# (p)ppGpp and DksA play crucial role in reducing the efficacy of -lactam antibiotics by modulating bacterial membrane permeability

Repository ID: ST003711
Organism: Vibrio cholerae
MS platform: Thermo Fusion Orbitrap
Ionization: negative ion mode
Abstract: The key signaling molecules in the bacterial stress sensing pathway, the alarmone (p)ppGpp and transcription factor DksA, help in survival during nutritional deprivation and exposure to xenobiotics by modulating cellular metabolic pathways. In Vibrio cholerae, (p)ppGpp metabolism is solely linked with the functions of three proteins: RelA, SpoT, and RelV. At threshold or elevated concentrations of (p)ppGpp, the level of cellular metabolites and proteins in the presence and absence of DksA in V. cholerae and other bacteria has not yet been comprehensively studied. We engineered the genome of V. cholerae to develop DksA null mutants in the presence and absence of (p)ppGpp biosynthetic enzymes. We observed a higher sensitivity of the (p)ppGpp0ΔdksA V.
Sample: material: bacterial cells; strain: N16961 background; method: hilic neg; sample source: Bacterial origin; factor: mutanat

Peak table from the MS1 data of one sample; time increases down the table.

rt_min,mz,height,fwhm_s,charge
10.68,134.036,4.6e3,142,-
10.68,135.895,4.5e3,60,-
10.71,185.082,7.9e3,51,-
10.71,123.056,7.6e3,55,-
10.71,120.057,4.6e3,127,-
10.74,134.047,3.6e4,19,-
10.74,406.949,4.8e3,30,-
10.74,352.213,4.7e3,65,-
10.77,127.001,3.9e4,18,-
10.77,540.746,6.9e3,106,-
10.77,372.813,6.6e3,265,-
10.80,452.818,4.6e3,71,-
10.83,98.967,5.2e4,48,-
10.86,588.751,6.4e3,81,-
10.86,482.761,5.2e3,115,-
10.88,112.023,4.7e3,9,-
10.91,183.103,5.3e3,294,-
10.91,118.952,4.6e3,80,-
10.91,267.197,4.4e3,23,-
10.94,161.944,5.8e3,166,-
10.94,112.040,5.5e3,310,-
10.94,156.967,4.6e3,51,-
10.97,173.082,4.9e3,62,-
10.97,153.030,4.9e3,101,-
10.97,492.855,4.6e3,62,-
11.00,214.950,5.0e3,39,-
11.00,638.723,4.7e3,14,-
11.00,228.008,4.4e3,90,-
11.03,311.169,3.2e4,384,-
11.03,240.798,4.8e3,216,-
11.03,476.863,4.8e3,87,-
11.06,134.944,4.4e4,7,-
11.06,238.801,5.1e3,73,-
11.06,400.758,4.6e3,154,-
11.09,220.793,5.8e3,237,-
11.09,612.796,5.0e3,26,-
11.12,312.933,6.6e3,46,-
11.12,136.923,5.6e3,93,-
11.12,338.893,4.8e3,113,-
11.12,384.784,4.7e3,76,-
11.12,410.769,4.5e3,39,-
11.15,98.967,5.1e4,11,-
11.15,490.774,6.5e3,81,-
11.15,248.869,5.7e3,11,-
11.15,352.213,5.4e3,194,-
11.15,125.900,5.3e3,81,-
11.15,416.899,5.1e3,21,-
11.15,136.941,4.6e3,88,-
11.18,127.001,3.9e4,18,-
11.18,143.071,3.4e4,35,-
11.18,123.902,1.2e4,355,-
11.18,670.838,6.9e3,60,-
11.18,522.779,6.1e3,76,-
11.18,352.997,5.3e3,355,-
11.18,164.035,4.6e3,94,-
11.18,354.820,4.6e3,18,-
11.21,254.891,6.2e3,315,-
11.21,194.956,5.5e3,12,-
11.21,127.076,5.4e3,157,-
11.21,129.019,5.3e3,309,-
11.27,143.071,3.6e4,92,1
11.27,228.848,9.9e3,203,-
11.27,372.831,4.8e3,96,-
11.30,548.816,1.1e4,55,-
11.30,490.915,8.3e3,273,-
11.30,530.850,5.9e3,178,-
11.30,141.092,5.3e3,55,-
11.30,338.775,4.6e3,34,-
11.30,112.897,4.5e3,108,-
11.33,362.820,8.2e3,291,-
11.35,127.001,3.9e4,7,-
11.41,123.009,5.6e3,200,-
11.41,322.801,5.3e3,19,-
11.41,426.801,4.5e3,18,-
11.44,180.840,8.3e3,103,-
11.44,574.840,4.5e3,12,-
11.47,165.019,2.5e4,744,-
11.47,352.868,4.9e3,258,-
11.47,630.820,4.7e3,11,-
11.50,468.868,6.8e3,89,-
11.50,162.940,4.9e3,316,-
11.50,306.853,4.6e3,11,-
11.53,98.967,5.0e4,19,-
11.53,566.770,5.8e3,117,-
11.56,134.047,3.6e4,41,-
11.56,169.877,2.0e4,424,-
11.56,280.888,7.1e3,161,-
11.56,514.818,5.3e3,21,-
11.59,132.020,4.7e3,57,-
11.62,133.950,5.0e3,32,-
11.68,127.001,4.0e4,21,-
11.68,334.838,9.6e3,255,-
11.68,378.865,6.2e3,368,-
11.71,113.061,5.8e3,212,-
11.71,280.927,5.4e3,131,-
11.74,136.941,5.9e3,131,-
11.74,136.923,4.7e3,182,-
11.74,267.197,4.5e3,120,-
11.77,420.251,5.7e3,60,-
11.77,169.087,5.5e3,122,-
11.83,129.056,3.7e4,98,-
11.86,105.019,2.5e4,52,-
11.86,408.771,7.1e3,124,-
11.86,87.020,5.0e3,69,-
11.86,177.092,4.9e3,166,-
11.86,158.127,4.6e3,48,-
11.89,122.036,6.1e3,135,-
11.89,213.186,4.8e3,210,-
11.89,638.723,4.6e3,30,-
11.89,146.046,4.5e3,30,-
11.92,102.957,5.7e3,53,-
11.92,119.947,4.6e3,22,-
12.01,94.030,4.7e3,94,-
12.04,158.970,3.0e4,112,-
12.04,159.992,6.6e3,362,-
12.04,506.889,6.4e3,175,-
12.04,382.886,5.3e3,186,-
12.10,127.001,4.3e4,48,-
12.10,116.072,1.6e4,758,-
12.10,492.856,5.8e3,80,-
12.13,514.819,5.8e3,88,-
12.15,213.150,7.1e3,83,-
12.15,123.028,6.1e3,37,-
12.15,420.721,5.2e3,104,-
12.15,326.188,4.9e3,53,-
12.18,368.836,2.9e4,740,-
12.18,392.797,5.8e3,19,-
12.21,127.040,6.0e3,279,-
12.21,624.746,5.6e3,189,-
12.24,662.767,5.6e3,21,-
12.24,322.744,5.6e3,113,-
12.24,215.033,4.7e3,206,-
12.24,295.907,4.7e3,18,-
12.27,93.009,7.0e3,254,-
12.27,400.758,5.7e3,115,-
12.30,85.029,5.0e3,97,-
12.33,134.047,3.5e4,44,-
12.33,135.031,6.1e3,97,-
12.36,83.025,3.4e4,496,-
12.36,107.025,6.3e3,172,-
12.39,125.900,5.5e3,37,-
12.42,646.794,8.5e3,71,-
12.42,434.865,5.1e3,95,-
12.42,376.964,5.0e3,56,-
12.42,522.779,5.0e3,72,-
12.51,354.820,4.8e3,65,-
12.54,392.880,2.7e4,682,-
12.54,136.051,6.3e3,120,-
12.54,662.767,6.2e3,160,-
12.54,99.045,5.2e3,32,-
12.54,312.927,5.0e3,37,-
12.54,157.051,4.9e3,53,-
12.54,123.020,4.7e3,55,-
12.54,410.910,4.5e3,23,-
12.54,163.076,4.5e3,106,-
12.57,238.801,6.0e3,129,-
12.57,296.919,4.5e3,46,-
12.60,187.010,7.2e3,18,-
12.63,494.958,4.7e3,62,-
12.66,134.047,3.5e4,19,-
12.66,164.021,5.8e3,65,-
12.66,152.046,5.4e3,74,-
12.66,140.035,4.6e3,118,-
12.66,406.950,4.5e3,80,-
12.69,132.020,4.9e3,32,-
12.69,336.778,4.8e3,78,-
12.72,490.857,1.2e4,115,-
12.74,326.111,6.6e3,325,-
12.74,232.979,5.5e3,200,-
12.77,370.815,9.9e3,362,-
12.77,120.928,5.2e3,75,-
12.77,330.898,5.2e3,23,-
12.77,426.801,4.7e3,18,-
12.80,241.181,6.9e3,94,-
12.83,476.863,5.1e3,55,-
12.86,622.750,5.4e3,184,-
12.89,115.040,3.8e4,175,-
12.89,288.888,1.1e4,459,-
12.89,468.792,7.3e3,370,-
12.89,290.936,5.8e3,111,-
12.95,143.071,3.4e4,32,-
12.95,128.035,1.5e4,767,-
12.95,420.251,4.8e3,42,-
12.95,227.983,4.7e3,26,-
13.01,352.919,6.2e3,60,-
13.04,98.967,5.1e4,18,-
13.04,134.047,3.7e4,30,1
13.10,101.024,4.8e4,168,-
13.13,127.001,4.1e4,37,-
13.18,212.874,4.8e3,83,-
13.24,473.218,5.3e3,20,-
13.24,120.057,4.7e3,13,-
13.24,199.098,4.6e3,55,-
13.27,127.001,3.6e4,14,-
13.27,176.981,7.3e3,33,-
13.27,468.924,4.5e3,14,-
13.31,484.842,7.1e3,67,-
13.31,123.009,5.7e3,83,-
13.34,143.071,3.5e4,25,-
13.34,118.969,2.0e4,489,-
